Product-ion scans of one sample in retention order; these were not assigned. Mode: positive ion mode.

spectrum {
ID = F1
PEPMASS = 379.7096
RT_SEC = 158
| m/z | intensidade % |
| :--- | :--- |
| 84.0443 | 15 |
| 86.0965 | 29 |
| 87.0551 | 17 |
| 88.0381 | 13 |
| 102.0548 | 16 |
| 116.0707 | 19 |
| 136.0395 | 15 |
| 139.0491 | 14 |
| 153.0644 | 11 |
| 156.1133 | 14 |
| 157.0601 | 22 |
| 158.0919 | 17 |
| 175.1173 | 100 |
| 181.0580 | 14 |
| 199.0707 | 14 |
| 200.1370 | 26 |
| 211.0689 | 11 |
| 216.0978 | 15 |
| 226.0823 | 13 |
| 227.0658 | 11 |
| 271.1727 | 24 |
| 288.2018 | 52 |
}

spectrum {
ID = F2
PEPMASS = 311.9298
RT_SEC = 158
| m/z | intensidade % |
| :--- | :--- |
| 70.0671 | 6 |
| 72.0808 | 9 |
| 84.0807 | 26 |
| 86.0965 | 5 |
| 102.0536 | 5 |
| 104.0516 | 4 |
| 129.1015 | 100 |
| 130.0820 | 6 |
| 130.1046 | 8 |
| 136.0739 | 8 |
| 147.1111 | 10 |
| 151.0858 | 4 |
| 165.0531 | 5 |
| 173.0921 | 4 |
| 181.0949 | 6 |
| 196.1043 | 4 |
| 201.0848 | 4 |
| 216.1330 | 14 |
| 222.1220 | 5 |
| 244.1618 | 17 |
| 249.1588 | 6 |
| 297.1880 | 5 |
}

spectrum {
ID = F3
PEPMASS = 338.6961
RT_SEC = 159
| m/z | intensidade % |
| :--- | :--- |
| 86.0957 | 22 |
| 91.0536 | 14 |
| 103.0527 | 11 |
| 115.0856 | 18 |
| 120.0801 | 100 |
| 130.0645 | 28 |
| 131.1174 | 11 |
| 172.0742 | 11 |
| 174.1327 | 12 |
| 175.0846 | 31 |
| 181.0956 | 24 |
| 200.0696 | 18 |
| 209.0914 | 25 |
| 226.1180 | 12 |
| 234.1243 | 13 |
| 243.1462 | 13 |
| 251.1139 | 22 |
| 267.1536 | 21 |
| 268.1378 | 28 |
| 271.1397 | 12 |
| 285.1659 | 35 |
| 302.1913 | 61 |
}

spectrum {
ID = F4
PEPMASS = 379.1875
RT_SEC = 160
| m/z | intensidade % |
| :--- | :--- |
| 70.0672 | 17 |
| 84.0439 | 14 |
| 86.0959 | 26 |
| 87.0544 | 11 |
| 102.0539 | 17 |
| 120.0644 | 11 |
| 129.1022 | 12 |
| 130.0497 | 15 |
| 157.0961 | 100 |
| 167.0793 | 13 |
| 185.0911 | 51 |
| 195.1109 | 28 |
| 197.1295 | 21 |
| 199.1065 | 49 |
| 215.1373 | 12 |
| 217.0776 | 12 |
| 227.1009 | 58 |
| 282.1440 | 18 |
| 296.1192 | 11 |
| 296.1572 | 11 |
| 324.1538 | 19 |
| 340.1852 | 12 |
}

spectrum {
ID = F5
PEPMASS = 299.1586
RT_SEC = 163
| m/z | intensidade % |
| :--- | :--- |
| 70.0655 | 4 |
| 84.0443 | 4 |
| 98.0597 | 2 |
| 103.0534 | 14 |
| 112.0863 | 8 |
| 115.0854 | 4 |
| 120.0797 | 100 |
| 121.0826 | 9 |
| 140.0805 | 4 |
| 157.1066 | 7 |
| 166.0846 | 5 |
| 185.1013 | 4 |
| 228.0999 | 5 |
| 231.1111 | 2 |
| 240.1437 | 2 |
| 245.1262 | 4 |
| 270.1207 | 2 |
| 286.1482 | 3 |
| 287.1477 | 21 |
| 288.1508 | 3 |
}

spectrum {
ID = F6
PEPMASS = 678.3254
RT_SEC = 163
| m/z | intensidade % |
| :--- | :--- |
| 146.1157 | 25 |
| 188.1012 | 12 |
| 198.0858 | 11 |
| 199.0701 | 14 |
| 203.1013 | 65 |
| 216.0960 | 60 |
| 231.0952 | 100 |
| 232.0990 | 13 |
| 233.1479 | 29 |
| 300.1171 | 19 |
| 303.1274 | 23 |
| 317.1417 | 19 |
| 318.1272 | 26 |
| 335.1528 | 15 |
| 343.1945 | 17 |
| 428.1723 | 19 |
| 431.2105 | 12 |
| 446.1840 | 18 |
| 448.2378 | 11 |
| 515.2052 | 10 |
| 533.2158 | 19 |
| 678.3255 | 22 |
}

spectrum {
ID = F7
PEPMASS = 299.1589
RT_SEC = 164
| m/z | intensidade % |
| :--- | :--- |
| 70.0654 | 5 |
| 84.0441 | 4 |
| 98.0589 | 2 |
| 103.0536 | 16 |
| 112.0860 | 8 |
| 115.0855 | 2 |
| 120.0797 | 100 |
| 121.0832 | 9 |
| 140.0802 | 3 |
| 157.1067 | 6 |
| 166.0845 | 4 |
| 185.1021 | 4 |
| 228.0992 | 4 |
| 245.1257 | 3 |
| 286.1490 | 2 |
| 287.1481 | 17 |
| 288.1500 | 3 |
}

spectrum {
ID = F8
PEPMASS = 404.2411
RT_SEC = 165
| m/z | intensidade % |
| :--- | :--- |
| 70.0656 | 19 |
| 84.0815 | 21 |
| 86.0966 | 13 |
| 105.0648 | 23 |
| 115.0861 | 22 |
| 129.0662 | 21 |
| 129.1012 | 100 |
| 147.1118 | 11 |
| 169.1317 | 22 |
| 188.1024 | 10 |
| 198.1225 | 33 |
| 216.0967 | 34 |
| 216.1330 | 30 |
| 226.1162 | 31 |
| 230.1391 | 9 |
| 257.1568 | 27 |
| 258.1423 | 49 |
| 275.1682 | 15 |
| 303.1278 | 12 |
| 315.2021 | 12 |
| 337.1829 | 15 |
| 372.2227 | 47 |
}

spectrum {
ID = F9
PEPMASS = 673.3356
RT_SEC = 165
| m/z | intensidade % |
| :--- | :--- |
| 102.0545 | 5 |
| 147.0748 | 5 |
| 157.0955 | 17 |
| 185.0900 | 31 |
| 227.1018 | 16 |
| 229.1176 | 6 |
| 233.1275 | 5 |
| 244.1273 | 55 |
| 261.1422 | 8 |
| 286.1385 | 5 |
| 296.1234 | 10 |
| 314.1322 | 100 |
| 315.1354 | 16 |
| 326.1685 | 12 |
| 385.2052 | 22 |
| 413.2001 | 60 |
| 414.2033 | 15 |
| 498.2882 | 7 |
| 504.2429 | 12 |
| 526.2825 | 15 |
| 527.2858 | 6 |
| 673.3351 | 32 |
}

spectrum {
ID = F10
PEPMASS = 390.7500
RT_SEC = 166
| m/z | intensidade % |
| :--- | :--- |
| 70.0656 | 16 |
| 72.0810 | 11 |
| 86.0962 | 25 |
| 115.0858 | 26 |
| 129.1010 | 26 |
| 130.0838 | 11 |
| 147.1110 | 15 |
| 169.1320 | 46 |
| 185.1628 | 40 |
| 197.1262 | 14 |
| 198.1221 | 32 |
| 226.1168 | 59 |
| 227.1194 | 8 |
| 239.1481 | 10 |
| 240.1319 | 12 |
| 257.1587 | 37 |
| 258.1429 | 61 |
| 259.1462 | 7 |
| 275.1699 | 26 |
| 337.1841 | 23 |
| 372.2208 | 100 |
| 373.2242 | 16 |
}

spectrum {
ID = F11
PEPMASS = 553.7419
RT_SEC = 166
| m/z | intensidade % |
| :--- | :--- |
| 102.0544 | 19 |
| 126.0536 | 23 |
| 129.1012 | 34 |
| 136.0749 | 12 |
| 144.0640 | 12 |
| 146.1168 | 33 |
| 154.0487 | 20 |
| 171.0755 | 28 |
| 189.0848 | 100 |
| 197.1273 | 13 |
| 209.0892 | 10 |
| 217.0806 | 40 |
| 226.1161 | 23 |
| 239.1484 | 20 |
| 243.1425 | 8 |
| 245.0736 | 8 |
| 257.1479 | 14 |
| 323.1303 | 8 |
| 437.2455 | 11 |
| 487.2142 | 9 |
| 550.3305 | 24 |
| 551.3339 | 29 |
}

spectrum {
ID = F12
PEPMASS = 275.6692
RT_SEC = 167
| m/z | intensidade % |
| :--- | :--- |
| 70.0651 | 10 |
| 72.0811 | 9 |
| 86.0965 | 6 |
| 91.0531 | 12 |
| 112.0864 | 17 |
| 115.0859 | 6 |
| 119.0485 | 16 |
| 120.0790 | 7 |
| 136.0745 | 100 |
| 137.0773 | 8 |
| 138.0645 | 5 |
| 140.0799 | 4 |
| 143.0807 | 8 |
| 157.1056 | 5 |
| 175.1171 | 5 |
| 180.1007 | 11 |
| 185.1018 | 24 |
| 188.1049 | 5 |
| 197.1265 | 11 |
| 239.1483 | 64 |
| 240.1499 | 10 |
| 256.1750 | 8 |
}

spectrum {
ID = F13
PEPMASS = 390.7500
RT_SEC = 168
| m/z | intensidade % |
| :--- | :--- |
| 70.0652 | 30 |
| 72.0812 | 22 |
| 84.0804 | 11 |
| 86.0965 | 41 |
| 115.0858 | 34 |
| 129.0638 | 10 |
| 129.1013 | 49 |
| 130.0846 | 15 |
| 147.1105 | 20 |
| 169.1319 | 64 |
| 185.1619 | 45 |
| 197.1264 | 23 |
| 198.1223 | 49 |
| 226.1166 | 67 |
| 227.1160 | 11 |
| 239.1487 | 16 |
| 257.1581 | 58 |
| 258.1425 | 83 |
| 275.1687 | 23 |
| 337.1855 | 29 |
| 372.2216 | 100 |
| 373.2257 | 25 |
}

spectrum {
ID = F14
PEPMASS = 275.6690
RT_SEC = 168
| m/z | intensidade % |
| :--- | :--- |
| 70.0653 | 11 |
| 72.0812 | 10 |
| 91.0533 | 13 |
| 112.0858 | 22 |
| 115.0855 | 7 |
| 119.0483 | 17 |
| 120.0796 | 32 |
| 121.0620 | 4 |
| 125.0701 | 5 |
| 136.0737 | 100 |
| 137.0771 | 9 |
| 138.0634 | 4 |
| 143.0806 | 12 |
| 169.1307 | 6 |
| 175.1170 | 4 |
| 180.1000 | 12 |
| 185.1014 | 24 |
| 188.1067 | 5 |
| 197.1297 | 8 |
| 239.1483 | 55 |
| 240.1497 | 6 |
| 256.1768 | 6 |
}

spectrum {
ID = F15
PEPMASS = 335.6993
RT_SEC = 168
| m/z | intensidade % |
| :--- | :--- |
| 70.0660 | 10 |
| 86.0962 | 19 |
| 104.0516 | 22 |
| 112.0864 | 7 |
| 119.0485 | 6 |
| 120.0811 | 18 |
| 129.1006 | 7 |
| 130.0672 | 16 |
| 136.0735 | 20 |
| 144.1015 | 34 |
| 157.1301 | 9 |
| 161.1274 | 42 |
| 162.1292 | 6 |
| 165.0518 | 11 |
| 175.0896 | 16 |
| 203.0835 | 7 |
| 226.1529 | 6 |
| 240.1679 | 15 |
| 258.1788 | 100 |
| 259.1845 | 10 |
| 275.1485 | 10 |
| 292.1732 | 11 |
}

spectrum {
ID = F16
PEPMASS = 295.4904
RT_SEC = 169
| m/z | intensidade % |
| :--- | :--- |
| 70.0652 | 15 |
| 83.0609 | 5 |
| 84.0443 | 14 |
| 84.0801 | 30 |
| 86.0960 | 6 |
| 103.0543 | 10 |
| 110.0703 | 100 |
| 111.0758 | 5 |
| 120.0797 | 48 |
| 129.1013 | 57 |
| 139.0468 | 5 |
| 166.0583 | 6 |
| 176.1171 | 31 |
| 178.1326 | 6 |
| 181.0585 | 10 |
| 199.0679 | 4 |
| 209.0927 | 7 |
| 223.1537 | 4 |
| 224.1699 | 5 |
| 226.1168 | 15 |
| 234.1230 | 5 |
| 263.1390 | 7 |
}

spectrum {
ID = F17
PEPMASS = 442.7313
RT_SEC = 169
| m/z | intensidade % |
| :--- | :--- |
| 70.0648 | 20 |
| 84.0436 | 15 |
| 84.0806 | 12 |
| 86.0961 | 14 |
| 101.0703 | 11 |
| 110.0704 | 90 |
| 129.1013 | 68 |
| 166.0603 | 14 |
| 176.1169 | 31 |
| 181.0584 | 18 |
| 198.0853 | 23 |
| 209.0903 | 11 |
| 226.0815 | 18 |
| 226.1163 | 32 |
| 235.1157 | 16 |
| 251.1482 | 17 |
| 263.1364 | 100 |
| 264.1395 | 16 |
| 337.1472 | 13 |
| 354.1729 | 20 |
| 434.2247 | 11 |
| 440.2504 | 13 |
}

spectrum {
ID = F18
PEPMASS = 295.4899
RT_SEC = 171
| m/z | intensidade % |
| :--- | :--- |
| 70.0658 | 15 |
| 83.0599 | 7 |
| 84.0438 | 12 |
| 84.0810 | 31 |
| 86.0958 | 7 |
| 93.0439 | 4 |
| 103.0531 | 13 |
| 110.0696 | 100 |
| 111.0723 | 6 |
| 120.0793 | 45 |
| 129.1006 | 58 |
| 130.1017 | 5 |
| 139.0466 | 5 |
| 166.0619 | 6 |
| 176.1165 | 30 |
| 178.1327 | 6 |
| 181.0590 | 8 |
| 197.1583 | 4 |
| 209.0912 | 8 |
| 226.1183 | 16 |
| 235.1153 | 5 |
| 251.1479 | 7 |
}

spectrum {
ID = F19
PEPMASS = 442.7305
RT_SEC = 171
| m/z | intensidade % |
| :--- | :--- |
| 70.0654 | 17 |
| 84.0444 | 22 |
| 84.0814 | 19 |
| 110.0704 | 100 |
| 120.0800 | 17 |
| 129.1012 | 78 |
| 166.0594 | 22 |
| 176.1167 | 27 |
| 181.0590 | 21 |
| 198.0891 | 19 |
| 207.1463 | 13 |
| 224.1717 | 12 |
| 226.0789 | 27 |
| 226.1160 | 26 |
| 234.1174 | 12 |
| 243.1064 | 12 |
| 263.1374 | 88 |
| 264.1350 | 12 |
| 337.1487 | 16 |
| 354.1756 | 24 |
| 433.7286 | 14 |
| 434.2265 | 12 |
}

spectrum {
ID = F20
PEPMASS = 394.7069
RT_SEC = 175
| m/z | intensidade % |
| :--- | :--- |
| 84.0441 | 29 |
| 86.0959 | 38 |
| 102.0541 | 31 |
| 112.0858 | 24 |
| 132.1004 | 39 |
| 140.0800 | 10 |
| 157.1065 | 18 |
| 197.1261 | 30 |
| 199.1059 | 22 |
| 215.1362 | 9 |
| 226.1166 | 9 |
| 227.1000 | 18 |
| 241.1271 | 100 |
| 242.1293 | 13 |
| 243.1317 | 27 |
| 258.1534 | 51 |
| 269.1218 | 37 |
| 286.1479 | 92 |
| 287.1510 | 13 |
| 354.2102 | 13 |
| 371.2366 | 87 |
| 372.2390 | 16 |
}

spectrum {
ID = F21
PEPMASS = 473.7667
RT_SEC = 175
| m/z | intensidade % |
| :--- | :--- |
| 84.0435 | 5 |
| 86.0958 | 6 |
| 91.0529 | 4 |
| 119.0474 | 7 |
| 129.0646 | 4 |
| 129.1008 | 23 |
| 132.1002 | 14 |
| 136.0740 | 100 |
| 137.0771 | 10 |
| 147.0430 | 8 |
| 169.1318 | 20 |
| 181.0955 | 18 |
| 197.1254 | 15 |
| 202.0844 | 4 |
| 203.1364 | 5 |
| 239.1106 | 4 |
| 239.1465 | 11 |
| 240.1317 | 11 |
| 243.1325 | 4 |
| 268.1615 | 7 |
| 292.1256 | 9 |
| 399.2547 | 9 |
}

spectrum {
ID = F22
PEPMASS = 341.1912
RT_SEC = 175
| m/z | intensidade % |
| :--- | :--- |
| 70.0659 | 4 |
| 72.0814 | 5 |
| 84.0436 | 4 |
| 84.0807 | 24 |
| 86.0959 | 4 |
| 102.0536 | 4 |
| 110.0697 | 24 |
| 117.0664 | 4 |
| 120.0792 | 38 |
| 121.0799 | 5 |
| 129.1003 | 100 |
| 130.0872 | 5 |
| 136.0752 | 8 |
| 144.0778 | 11 |
| 147.1120 | 6 |
| 157.0960 | 4 |
| 166.0841 | 5 |
| 195.1102 | 5 |
| 200.0684 | 7 |
| 240.1328 | 15 |
| 244.1620 | 9 |
| 246.0747 | 5 |
}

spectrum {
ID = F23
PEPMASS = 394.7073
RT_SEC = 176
| m/z | intensidade % |
| :--- | :--- |
| 84.0438 | 34 |
| 86.0959 | 38 |
| 102.0538 | 32 |
| 112.0857 | 29 |
| 132.1000 | 36 |
| 140.0797 | 10 |
| 157.1060 | 18 |
| 197.1264 | 29 |
| 199.1056 | 21 |
| 215.1368 | 9 |
| 226.1161 | 9 |
| 227.1004 | 16 |
| 241.1267 | 100 |
| 242.1297 | 12 |
| 243.1315 | 22 |
| 258.1530 | 47 |
| 269.1215 | 36 |
| 286.1479 | 76 |
| 287.1508 | 12 |
| 354.2101 | 12 |
| 371.2362 | 74 |
| 372.2394 | 14 |
}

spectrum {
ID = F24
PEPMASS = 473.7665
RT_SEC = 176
| m/z | intensidade % |
| :--- | :--- |
| 86.0955 | 13 |
| 102.0536 | 7 |
| 119.0470 | 7 |
| 120.0792 | 5 |
| 129.0650 | 7 |
| 129.1004 | 27 |
| 132.1009 | 21 |
| 136.0737 | 100 |
| 137.0757 | 8 |
| 147.0442 | 10 |
| 169.1313 | 18 |
| 181.0954 | 14 |
| 197.1263 | 17 |
| 239.1481 | 12 |
| 240.1295 | 15 |
| 241.1305 | 6 |
| 243.1303 | 8 |
| 268.1658 | 10 |
| 292.1253 | 17 |
| 325.2208 | 6 |
| 399.2559 | 6 |
| 420.1876 | 7 |
}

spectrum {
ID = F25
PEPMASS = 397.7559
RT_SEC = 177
| m/z | intensidade % |
| :--- | :--- |
| 70.0654 | 30 |
| 84.0442 | 26 |
| 86.0956 | 49 |
| 102.0539 | 23 |
| 115.0859 | 33 |
| 129.1009 | 37 |
| 144.0991 | 29 |
| 161.1256 | 25 |
| 169.1316 | 69 |
| 185.1622 | 41 |
| 197.1257 | 21 |
| 198.1212 | 44 |
| 226.1162 | 70 |
| 241.1269 | 41 |
| 271.1731 | 58 |
| 272.1572 | 92 |
| 286.1480 | 29 |
| 289.1822 | 30 |
| 351.1998 | 34 |
| 371.2335 | 20 |
| 386.2348 | 100 |
| 387.2358 | 17 |
}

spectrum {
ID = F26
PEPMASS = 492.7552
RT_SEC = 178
| m/z | intensidade % |
| :--- | :--- |
| 72.0812 | 25 |
| 86.0962 | 44 |
| 112.0855 | 26 |
| 136.0729 | 75 |
| 157.0947 | 21 |
| 165.0519 | 21 |
| 182.0793 | 21 |
| 185.0912 | 38 |
| 185.1629 | 80 |
| 227.1109 | 100 |
| 244.1371 | 46 |
| 251.0674 | 30 |
| 265.0820 | 89 |
| 269.1080 | 26 |
| 275.1453 | 19 |
| 340.1958 | 20 |
| 348.1549 | 22 |
| 357.2211 | 49 |
| 366.1602 | 53 |
| 379.2040 | 19 |
| 456.2890 | 32 |
| 464.2478 | 21 |
}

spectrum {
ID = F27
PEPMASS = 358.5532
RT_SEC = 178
| m/z | intensidade % |
| :--- | :--- |
| 70.0646 | 4 |
| 84.0800 | 37 |
| 86.0952 | 20 |
| 102.0531 | 5 |
| 111.0913 | 5 |
| 128.1033 | 12 |
| 129.1003 | 100 |
| 130.1046 | 8 |
| 132.1011 | 4 |
| 141.1021 | 9 |
| 155.1157 | 14 |
| 173.1267 | 36 |
| 183.1095 | 4 |
| 183.1443 | 4 |
| 195.1121 | 5 |
| 200.1352 | 10 |
| 211.1418 | 4 |
| 240.1319 | 19 |
| 243.1649 | 5 |
| 244.1267 | 4 |
| 260.1917 | 5 |
| 344.2203 | 4 |
}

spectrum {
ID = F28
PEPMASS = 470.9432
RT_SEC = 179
| m/z | intensidade % |
| :--- | :--- |
| 70.0651 | 8 |
| 84.0799 | 10 |
| 86.0956 | 20 |
| 105.0642 | 9 |
| 115.0850 | 14 |
| 129.1005 | 46 |
| 169.1310 | 13 |
| 173.1260 | 100 |
| 174.1294 | 10 |
| 197.1254 | 7 |
| 198.1210 | 20 |
| 201.1199 | 14 |
| 216.0952 | 25 |
| 216.1311 | 24 |
| 226.1153 | 36 |
| 257.1564 | 17 |
| 258.1421 | 29 |
| 275.1682 | 15 |
| 303.1247 | 7 |
| 337.1825 | 14 |
| 372.2195 | 70 |
| 373.2222 | 15 |
}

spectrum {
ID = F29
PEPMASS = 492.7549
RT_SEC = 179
| m/z | intensidade % |
| :--- | :--- |
| 86.0941 | 4 |
| 119.0474 | 7 |
| 129.0994 | 6 |
| 129.1374 | 8 |
| 155.1155 | 39 |
| 169.1313 | 4 |
| 171.1442 | 4 |
| 185.1621 | 7 |
| 212.1748 | 7 |
| 214.1892 | 8 |
| 227.1097 | 6 |
| 229.1996 | 29 |
| 251.0670 | 33 |
| 252.0687 | 7 |
| 265.0818 | 100 |
| 266.0854 | 13 |
| 322.1407 | 7 |
| 366.1601 | 5 |
| 419.1932 | 8 |
| 450.2312 | 8 |
| 464.2466 | 14 |
| 476.2482 | 7 |
}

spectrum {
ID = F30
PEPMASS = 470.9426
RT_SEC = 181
| m/z | intensidade % |
| :--- | :--- |
| 84.0801 | 10 |
| 86.0952 | 26 |
| 105.0647 | 12 |
| 115.0845 | 12 |
| 129.1002 | 48 |
| 147.1104 | 8 |
| 169.1311 | 14 |
| 173.1260 | 100 |
| 174.1287 | 11 |
| 197.1251 | 8 |
| 198.1213 | 22 |
| 201.1206 | 17 |
| 216.0945 | 25 |
| 216.1307 | 26 |
| 226.1153 | 37 |
| 257.1570 | 18 |
| 258.1411 | 29 |
| 275.1687 | 15 |
| 303.1259 | 11 |
| 337.1811 | 16 |
| 372.2184 | 68 |
| 373.2226 | 15 |
}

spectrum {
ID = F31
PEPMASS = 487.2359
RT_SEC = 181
| m/z | intensidade % |
| :--- | :--- |
| 91.0530 | 5 |
| 115.0852 | 4 |
| 119.0477 | 10 |
| 120.0790 | 5 |
| 129.1003 | 14 |
| 136.0735 | 100 |
| 137.0760 | 8 |
| 147.0418 | 11 |
| 165.0518 | 5 |
| 181.0948 | 15 |
| 182.0778 | 7 |
| 198.1205 | 4 |
| 226.1152 | 11 |
| 239.1468 | 7 |
| 240.1316 | 7 |
| 247.1038 | 4 |
| 292.1254 | 13 |
| 293.1126 | 6 |
| 387.1963 | 4 |
| 390.1600 | 12 |
| 404.2229 | 5 |
| 407.1873 | 12 |
}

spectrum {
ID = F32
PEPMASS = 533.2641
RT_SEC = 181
| m/z | intensidade % |
| :--- | :--- |
| 86.0961 | 57 |
| 101.0701 | 9 |
| 131.1154 | 100 |
| 159.0879 | 18 |
| 171.0734 | 10 |
| 188.0677 | 89 |
| 188.0986 | 9 |
| 189.0710 | 10 |
| 198.0827 | 15 |
| 205.0944 | 73 |
| 206.0996 | 12 |
| 208.0941 | 25 |
| 214.1502 | 17 |
| 216.0936 | 20 |
| 225.1192 | 40 |
| 242.1462 | 71 |
| 246.1193 | 14 |
| 292.1254 | 73 |
| 293.1262 | 13 |
| 329.1762 | 16 |
| 402.1710 | 20 |
| 403.1602 | 10 |
}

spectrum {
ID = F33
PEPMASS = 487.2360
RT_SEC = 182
| m/z | intensidade % |
| :--- | :--- |
| 70.0652 | 5 |
| 91.0534 | 7 |
| 119.0475 | 9 |
| 120.0779 | 6 |
| 129.1006 | 15 |
| 136.0734 | 100 |
| 137.0759 | 9 |
| 147.0424 | 10 |
| 181.0940 | 15 |
| 182.0787 | 7 |
| 198.1213 | 5 |
| 214.1158 | 6 |
| 216.0957 | 5 |
| 226.1144 | 13 |
| 239.1466 | 5 |
| 240.1313 | 7 |
| 257.1466 | 7 |
| 292.1254 | 11 |
| 293.1107 | 5 |
| 390.1606 | 9 |
| 404.2233 | 5 |
| 407.1877 | 10 |
}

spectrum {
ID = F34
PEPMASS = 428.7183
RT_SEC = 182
| m/z | intensidade % |
| :--- | :--- |
| 70.0648 | 24 |
| 72.0806 | 14 |
| 86.0954 | 22 |
| 118.0846 | 16 |
| 120.0787 | 15 |
| 136.0732 | 16 |
| 157.0947 | 100 |
| 158.0999 | 14 |
| 185.0886 | 60 |
| 195.1101 | 17 |
| 199.1050 | 58 |
| 215.1348 | 16 |
| 219.1312 | 14 |
| 227.0990 | 86 |
| 228.1018 | 16 |
| 264.1296 | 12 |
| 282.1405 | 18 |
| 284.1217 | 15 |
| 315.1599 | 15 |
| 324.1516 | 42 |
| 340.1862 | 19 |
| 411.1826 | 36 |
}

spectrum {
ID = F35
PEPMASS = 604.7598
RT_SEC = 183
| m/z | intensidade % |
| :--- | :--- |
| 104.0513 | 8 |
| 129.1001 | 53 |
| 133.0583 | 78 |
| 150.0556 | 12 |
| 175.0864 | 16 |
| 203.0814 | 18 |
| 215.1364 | 18 |
| 216.0943 | 14 |
| 227.0641 | 28 |
| 240.1329 | 8 |
| 242.1823 | 8 |
| 244.0891 | 100 |
| 245.0755 | 12 |
| 260.1021 | 14 |
| 261.0866 | 20 |
| 270.1042 | 10 |
| 278.1134 | 9 |
| 298.0982 | 12 |
| 315.1253 | 40 |
| 376.1120 | 31 |
| 406.2066 | 25 |
| 447.1499 | 16 |
}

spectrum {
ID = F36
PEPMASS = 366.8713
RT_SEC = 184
| m/z | intensidade % |
| :--- | :--- |
| 70.0647 | 12 |
| 84.0798 | 34 |
| 86.0962 | 11 |
| 125.0694 | 28 |
| 127.0851 | 19 |
| 129.0999 | 100 |
| 130.0625 | 20 |
| 130.0845 | 11 |
| 130.1023 | 8 |
| 132.0778 | 8 |
| 147.1097 | 17 |
| 159.0894 | 44 |
| 170.0572 | 9 |
| 181.0940 | 12 |
| 208.1034 | 9 |
| 244.1613 | 38 |
| 256.1406 | 50 |
| 257.1453 | 11 |
| 272.1715 | 16 |
| 284.1350 | 43 |
| 354.2101 | 11 |
| 355.1929 | 24 |
}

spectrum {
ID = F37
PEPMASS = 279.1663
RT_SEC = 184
| m/z | intensidade % |
| :--- | :--- |
| 86.0959 | 11 |
| 93.0679 | 3 |
| 103.0524 | 10 |
| 120.0790 | 100 |
| 121.0812 | 10 |
| 149.0201 | 7 |
| 166.0877 | 4 |
| 201.0428 | 5 |
| 219.0521 | 3 |
}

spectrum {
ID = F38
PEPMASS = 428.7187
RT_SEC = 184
| m/z | intensidade % |
| :--- | :--- |
| 70.0647 | 15 |
| 86.0951 | 23 |
| 102.0547 | 18 |
| 120.0790 | 38 |
| 127.0856 | 21 |
| 129.1001 | 25 |
| 130.0493 | 17 |
| 136.0752 | 25 |
| 141.0986 | 28 |
| 148.0599 | 18 |
| 155.0800 | 85 |
| 157.0939 | 57 |
| 185.0884 | 25 |
| 186.1208 | 46 |
| 197.1262 | 17 |
| 199.1033 | 25 |
| 227.0977 | 23 |
| 256.1233 | 21 |
| 284.1204 | 100 |
| 324.1526 | 29 |
| 397.2040 | 15 |
| 411.1815 | 17 |
}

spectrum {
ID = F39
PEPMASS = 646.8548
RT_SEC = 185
| m/z | intensidade % |
| :--- | :--- |
| 70.0653 | 2 |
| 129.0987 | 3 |
| 130.0478 | 4 |
| 147.0743 | 23 |
| 148.0809 | 3 |
| 227.0991 | 6 |
| 244.1252 | 100 |
| 245.1287 | 13 |
| 311.2064 | 2 |
| 355.2642 | 4 |
| 385.1662 | 3 |
| 411.1851 | 6 |
| 424.2849 | 4 |
| 452.2834 | 3 |
| 454.2183 | 5 |
| 469.3116 | 4 |
| 482.2172 | 13 |
| 483.2181 | 3 |
| 553.2931 | 5 |
| 554.2929 | 2 |
| 581.2817 | 10 |
| 582.2862 | 4 |
}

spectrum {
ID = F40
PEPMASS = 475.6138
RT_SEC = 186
| m/z | intensidade % |
| :--- | :--- |
| 70.0650 | 9 |
| 86.0955 | 19 |
| 115.0851 | 11 |
| 129.1001 | 45 |
| 144.0997 | 24 |
| 161.1268 | 16 |
| 169.1310 | 19 |
| 171.0737 | 11 |
| 173.1257 | 100 |
| 174.1288 | 15 |
| 198.1210 | 19 |
| 201.1205 | 18 |
| 216.0946 | 25 |
| 216.1305 | 26 |
| 226.1150 | 36 |
| 229.1527 | 21 |
| 271.1718 | 27 |
| 272.1561 | 35 |
| 289.1819 | 14 |
| 351.1990 | 18 |
| 386.2337 | 73 |
| 387.2362 | 19 |
}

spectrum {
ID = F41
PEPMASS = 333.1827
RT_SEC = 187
| m/z | intensidade % |
| :--- | :--- |
| 70.0649 | 15 |
| 84.0443 | 17 |
| 84.0794 | 20 |
| 86.0956 | 33 |
| 101.0683 | 7 |
| 110.0695 | 100 |
| 111.0721 | 9 |
| 120.0788 | 21 |
| 129.1000 | 67 |
| 166.0578 | 10 |
| 176.1149 | 40 |
| 181.0577 | 13 |
| 198.0848 | 12 |
| 207.1475 | 6 |
| 209.0880 | 7 |
| 224.1716 | 6 |
| 226.0809 | 6 |
| 226.1145 | 15 |
| 234.1215 | 6 |
| 235.1176 | 9 |
| 251.1471 | 7 |
| 263.1342 | 23 |
}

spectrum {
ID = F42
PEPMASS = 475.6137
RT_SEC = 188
| m/z | intensidade % |
| :--- | :--- |
| 84.0804 | 16 |
| 86.0944 | 34 |
| 105.0638 | 17 |
| 128.1053 | 13 |
| 129.0998 | 57 |
| 144.0993 | 19 |
| 166.0833 | 14 |
| 173.1255 | 100 |
| 198.1210 | 16 |
| 200.1344 | 26 |
| 212.0914 | 14 |
| 216.0933 | 34 |
| 216.1284 | 21 |
| 226.1123 | 32 |
| 228.1282 | 13 |
| 229.1492 | 19 |
| 271.1721 | 18 |
| 272.1557 | 28 |
| 289.1777 | 15 |
| 351.1995 | 15 |
| 386.2351 | 51 |
| 387.2346 | 14 |
}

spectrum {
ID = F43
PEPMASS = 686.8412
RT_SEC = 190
| m/z | intensidade % |
| :--- | :--- |
| 120.0638 | 24 |
| 157.0944 | 100 |
| 161.0899 | 30 |
| 171.0734 | 46 |
| 183.1099 | 20 |
| 185.0891 | 62 |
| 189.0837 | 88 |
| 200.1392 | 27 |
| 207.0941 | 88 |
| 227.1013 | 29 |
| 228.1291 | 20 |
| 230.1084 | 25 |
| 272.1212 | 40 |
| 308.1407 | 23 |
| 311.1666 | 22 |
| 324.1516 | 31 |
| 411.1801 | 41 |
| 419.7119 | 20 |
| 437.2350 | 30 |
| 483.7406 | 20 |
| 524.2667 | 27 |
| 638.3055 | 28 |
}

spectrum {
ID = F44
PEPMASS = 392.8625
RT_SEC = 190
| m/z | intensidade % |
| :--- | :--- |
| 70.0646 | 19 |
| 84.0796 | 33 |
| 110.0698 | 100 |
| 120.0794 | 12 |
| 129.1003 | 94 |
| 130.1034 | 11 |
| 136.0742 | 39 |
| 155.0912 | 11 |
| 165.0524 | 8 |
| 182.1093 | 12 |
| 217.1308 | 16 |
| 226.1250 | 9 |
| 226.1507 | 36 |
| 240.1276 | 8 |
| 248.1479 | 10 |
| 266.1573 | 17 |
| 274.1511 | 9 |
| 293.1458 | 8 |
| 310.1704 | 29 |
| 313.1823 | 8 |
| 341.1770 | 13 |
| 377.1866 | 20 |
}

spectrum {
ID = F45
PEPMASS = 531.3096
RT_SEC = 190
| m/z | intensidade % |
| :--- | :--- |
| 70.0651 | 25 |
| 86.0960 | 24 |
| 115.0853 | 27 |
| 129.1004 | 29 |
| 169.1312 | 100 |
| 175.1167 | 30 |
| 185.1622 | 81 |
| 197.1256 | 29 |
| 198.1217 | 41 |
| 213.1574 | 18 |
| 226.1157 | 96 |
| 233.1253 | 24 |
| 239.1472 | 19 |
| 240.1313 | 21 |
| 243.1416 | 20 |
| 286.1473 | 16 |
| 354.2092 | 30 |
| 356.1885 | 21 |
| 383.1994 | 70 |
| 400.2257 | 65 |
| 425.2463 | 43 |
| 524.3134 | 23 |
}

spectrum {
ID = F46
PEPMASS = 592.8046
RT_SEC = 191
| m/z | intensidade % |
| :--- | :--- |
| 72.0801 | 18 |
| 84.0436 | 18 |
| 101.0700 | 33 |
| 120.0641 | 37 |
| 157.0947 | 100 |
| 182.1272 | 17 |
| 183.1098 | 28 |
| 185.0900 | 67 |
| 200.1366 | 35 |
| 219.1319 | 41 |
| 227.0996 | 46 |
| 228.1306 | 32 |
| 282.1420 | 24 |
| 324.1510 | 49 |
| 329.1780 | 35 |
| 340.1828 | 23 |
| 409.2399 | 18 |
| 411.1823 | 57 |
| 437.2346 | 46 |
| 524.2668 | 41 |
| 537.2618 | 19 |
| 551.2757 | 21 |
}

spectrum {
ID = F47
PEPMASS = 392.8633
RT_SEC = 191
| m/z | intensidade % |
| :--- | :--- |
| 70.0654 | 12 |
| 84.0797 | 20 |
| 110.0701 | 100 |
| 111.0708 | 7 |
| 120.0793 | 13 |
| 129.1003 | 84 |
| 136.0747 | 18 |
| 155.0892 | 10 |
| 168.1108 | 7 |
| 182.1081 | 7 |
| 217.1287 | 10 |
| 226.1281 | 9 |
| 226.1508 | 23 |
| 240.1250 | 8 |
| 248.1468 | 8 |
| 266.1573 | 19 |
| 274.1496 | 6 |
| 293.1439 | 8 |
| 310.1719 | 19 |
| 313.1845 | 9 |
| 341.1767 | 10 |
| 377.1879 | 18 |
}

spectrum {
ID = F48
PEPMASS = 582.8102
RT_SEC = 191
| m/z | intensidade % |
| :--- | :--- |
| 86.0956 | 8 |
| 130.0477 | 11 |
| 136.0732 | 23 |
| 147.0743 | 39 |
| 181.0943 | 9 |
| 187.1430 | 12 |
| 199.1767 | 9 |
| 217.0795 | 5 |
| 227.1010 | 10 |
| 227.1738 | 13 |
| 244.1255 | 100 |
| 245.1280 | 15 |
| 292.1264 | 10 |
| 383.1907 | 7 |
| 385.1678 | 9 |
| 411.1822 | 18 |
| 454.2209 | 11 |
| 482.2173 | 28 |
| 483.2227 | 8 |
| 484.2276 | 5 |
| 553.2892 | 11 |
| 581.2841 | 24 |
}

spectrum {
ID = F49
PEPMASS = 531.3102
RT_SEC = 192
| m/z | intensidade % |
| :--- | :--- |
| 70.0649 | 32 |
| 86.0956 | 24 |
| 115.0847 | 32 |
| 129.1009 | 40 |
| 169.1311 | 100 |
| 175.1156 | 31 |
| 185.1631 | 74 |
| 197.1271 | 29 |
| 198.1214 | 52 |
| 226.1162 | 93 |
| 233.1264 | 22 |
| 239.1472 | 25 |
| 240.1320 | 22 |
| 243.1432 | 22 |
| 261.1212 | 17 |
| 286.1480 | 17 |
| 354.2103 | 28 |
| 356.1899 | 24 |
| 383.1999 | 71 |
| 400.2253 | 71 |
| 425.2466 | 33 |
| 524.3132 | 20 |
}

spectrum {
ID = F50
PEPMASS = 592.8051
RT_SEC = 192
| m/z | intensidade % |
| :--- | :--- |
| 86.0956 | 8 |
| 101.0707 | 10 |
| 120.0640 | 9 |
| 136.0739 | 100 |
| 137.0776 | 10 |
| 157.0960 | 27 |
| 171.1106 | 9 |
| 173.1273 | 8 |
| 185.0906 | 17 |
| 193.0943 | 8 |
| 219.1316 | 12 |
| 227.1015 | 16 |
| 228.1323 | 10 |
| 249.1548 | 16 |
| 261.1415 | 25 |
| 277.1513 | 9 |
| 324.1507 | 16 |
| 329.1797 | 9 |
| 334.1734 | 35 |
| 411.1840 | 15 |
| 437.2334 | 13 |
| 524.2701 | 9 |
}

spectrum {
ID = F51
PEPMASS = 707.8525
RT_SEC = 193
| m/z | intensidade % |
| :--- | :--- |
| 130.0485 | 12 |
| 136.0735 | 16 |
| 143.1160 | 47 |
| 147.0740 | 30 |
| 171.1093 | 17 |
| 183.1466 | 12 |
| 213.1219 | 25 |
| 233.1250 | 100 |
| 234.1288 | 18 |
| 261.1206 | 43 |
| 268.1614 | 11 |
| 298.1696 | 12 |
| 357.2105 | 19 |
| 363.1713 | 14 |
| 397.2400 | 26 |
| 492.7436 | 29 |
| 493.2438 | 19 |
| 493.7354 | 10 |
| 496.3074 | 25 |
| 622.8019 | 70 |
| 623.3036 | 51 |
| 623.8041 | 22 |
}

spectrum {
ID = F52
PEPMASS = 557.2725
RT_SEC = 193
| m/z | intensidade % |
| :--- | :--- |
| 70.0645 | 21 |
| 84.0445 | 49 |
| 86.0958 | 43 |
| 101.0697 | 25 |
| 110.0702 | 25 |
| 129.1013 | 50 |
| 130.0484 | 80 |
| 147.0739 | 88 |
| 173.1265 | 19 |
| 181.0591 | 22 |
| 185.0896 | 20 |
| 199.1753 | 22 |
| 217.0790 | 100 |
| 217.1312 | 45 |
| 229.1519 | 58 |
| 244.0918 | 19 |
| 245.0745 | 99 |
| 245.1275 | 34 |
| 248.1217 | 22 |
| 316.1586 | 28 |
| 358.1568 | 22 |
| 490.2402 | 24 |
}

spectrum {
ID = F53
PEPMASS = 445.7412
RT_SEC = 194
| m/z | intensidade % |
| :--- | :--- |
| 72.0813 | 14 |
| 74.0603 | 11 |
| 86.0960 | 15 |
| 102.0540 | 11 |
| 132.1004 | 21 |
| 143.1160 | 100 |
| 171.0733 | 12 |
| 171.1111 | 52 |
| 173.1267 | 15 |
| 181.0582 | 25 |
| 187.1423 | 11 |
| 189.0836 | 13 |
| 199.0695 | 20 |
| 201.1214 | 15 |
| 215.1358 | 10 |
| 233.1456 | 17 |
| 264.0956 | 11 |
| 270.1415 | 11 |
| 282.1047 | 19 |
| 286.1735 | 11 |
| 300.1164 | 28 |
| 300.1519 | 18 |
}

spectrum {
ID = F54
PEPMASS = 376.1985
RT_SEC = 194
| m/z | intensidade % |
| :--- | :--- |
| 70.0644 | 15 |
| 84.0441 | 37 |
| 84.0813 | 17 |
| 86.0953 | 35 |
| 101.0700 | 8 |
| 102.0539 | 12 |
| 110.0702 | 100 |
| 120.0795 | 20 |
| 129.0646 | 7 |
| 129.1004 | 73 |
| 136.0765 | 9 |
| 166.0596 | 12 |
| 176.1163 | 20 |
| 181.0598 | 8 |
| 197.1262 | 26 |
| 198.0857 | 9 |
| 198.1293 | 7 |
| 215.1352 | 9 |
| 226.1179 | 19 |
| 235.1164 | 14 |
| 251.1464 | 10 |
| 263.1348 | 47 |
}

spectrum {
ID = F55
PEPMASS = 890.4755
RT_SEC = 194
| m/z | intensidade % |
| :--- | :--- |
| 171.1107 | 34 |
| 300.1180 | 18 |
| 300.1519 | 38 |
| 359.1891 | 17 |
| 399.1843 | 20 |
| 452.2099 | 51 |
| 470.2205 | 100 |
| 471.2233 | 25 |
| 488.2303 | 48 |
| 551.2779 | 20 |
| 559.2692 | 16 |
| 569.2874 | 90 |
| 570.2908 | 26 |
| 587.2976 | 53 |
| 588.3016 | 18 |
| 640.3252 | 29 |
| 658.3342 | 49 |
| 659.3384 | 19 |
| 741.3718 | 22 |
| 759.3811 | 33 |
| 872.4661 | 21 |
| 890.4764 | 75 |
}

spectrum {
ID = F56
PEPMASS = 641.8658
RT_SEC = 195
| m/z | intensidade % |
| :--- | :--- |
| 70.0649 | 3 |
| 129.1009 | 3 |
| 130.0482 | 5 |
| 147.0745 | 23 |
| 173.1261 | 15 |
| 174.1300 | 2 |
| 198.1210 | 3 |
| 201.1220 | 8 |
| 216.0969 | 5 |
| 216.1316 | 4 |
| 227.1015 | 7 |
| 244.1267 | 100 |
| 245.1298 | 13 |
| 288.1549 | 3 |
| 303.1262 | 3 |
| 416.2108 | 2 |
| 440.2459 | 2 |
| 503.2406 | 4 |
| 631.3355 | 3 |
}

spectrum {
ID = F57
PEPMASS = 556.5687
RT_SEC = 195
| m/z | intensidade % |
| :--- | :--- |
| 70.0653 | 13 |
| 84.0806 | 10 |
| 86.0963 | 18 |
| 115.0859 | 16 |
| 129.1010 | 46 |
| 169.1321 | 18 |
| 173.1271 | 100 |
| 174.1287 | 10 |
| 175.1177 | 17 |
| 198.1222 | 22 |
| 201.1216 | 21 |
| 216.0960 | 19 |
| 216.1327 | 22 |
| 226.1164 | 43 |
| 233.1268 | 12 |
| 240.1320 | 12 |
| 303.1282 | 11 |
| 354.2104 | 16 |
| 383.2004 | 36 |
| 400.2276 | 42 |
| 401.2291 | 10 |
| 425.2469 | 16 |
}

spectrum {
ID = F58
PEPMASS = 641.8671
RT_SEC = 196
| m/z | intensidade % |
| :--- | :--- |
| 70.0656 | 3 |
| 86.0952 | 4 |
| 129.1022 | 4 |
| 147.0740 | 20 |
| 169.1327 | 2 |
| 173.1271 | 15 |
| 174.1296 | 2 |
| 201.1221 | 10 |
| 216.0954 | 5 |
| 216.1325 | 5 |
| 227.1015 | 10 |
| 244.1273 | 100 |
| 245.1299 | 11 |
| 246.1311 | 3 |
| 302.1698 | 3 |
| 303.1312 | 3 |
| 398.2004 | 4 |
| 503.2425 | 4 |
| 530.2922 | 3 |
| 631.3367 | 3 |
}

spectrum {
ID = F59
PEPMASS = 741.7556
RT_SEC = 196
| m/z | intensidade % |
| :--- | :--- |
| 143.1172 | 39 |
| 171.1115 | 16 |
| 173.1271 | 33 |
| 200.1018 | 26 |
| 201.0857 | 24 |
| 201.1202 | 18 |
| 218.1120 | 26 |
| 226.1175 | 21 |
| 233.1265 | 100 |
| 261.1214 | 37 |
| 354.2100 | 16 |
| 428.2465 | 18 |
| 444.7027 | 13 |
| 528.2628 | 18 |
| 592.3308 | 16 |
| 613.7960 | 19 |
| 658.3215 | 80 |
| 658.8227 | 61 |
| 659.3218 | 28 |
| 660.3384 | 48 |
| 661.3427 | 16 |
| 741.7548 | 55 |
}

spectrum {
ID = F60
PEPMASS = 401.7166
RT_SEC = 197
| m/z | intensidade % |
| :--- | :--- |
| 84.0444 | 24 |
| 86.0964 | 41 |
| 102.0545 | 27 |
| 112.0861 | 25 |
| 146.1164 | 53 |
| 157.1069 | 17 |
| 197.1263 | 26 |
| 199.1059 | 21 |
| 226.1163 | 8 |
| 227.0999 | 16 |
| 241.1272 | 100 |
| 242.1319 | 12 |
| 257.1489 | 13 |
| 258.1544 | 40 |
| 269.1227 | 39 |
| 286.1492 | 74 |
| 287.1505 | 9 |
| 354.2107 | 11 |
| 371.2372 | 76 |
| 372.2413 | 15 |
| 382.2072 | 9 |
| 399.2325 | 44 |
}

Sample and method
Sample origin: Mus musculus
Acquired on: impact
Study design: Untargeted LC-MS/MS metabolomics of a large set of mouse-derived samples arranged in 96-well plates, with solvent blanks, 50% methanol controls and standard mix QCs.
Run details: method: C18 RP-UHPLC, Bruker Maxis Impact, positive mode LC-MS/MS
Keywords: GNPS, Metabolomics, mus musculus
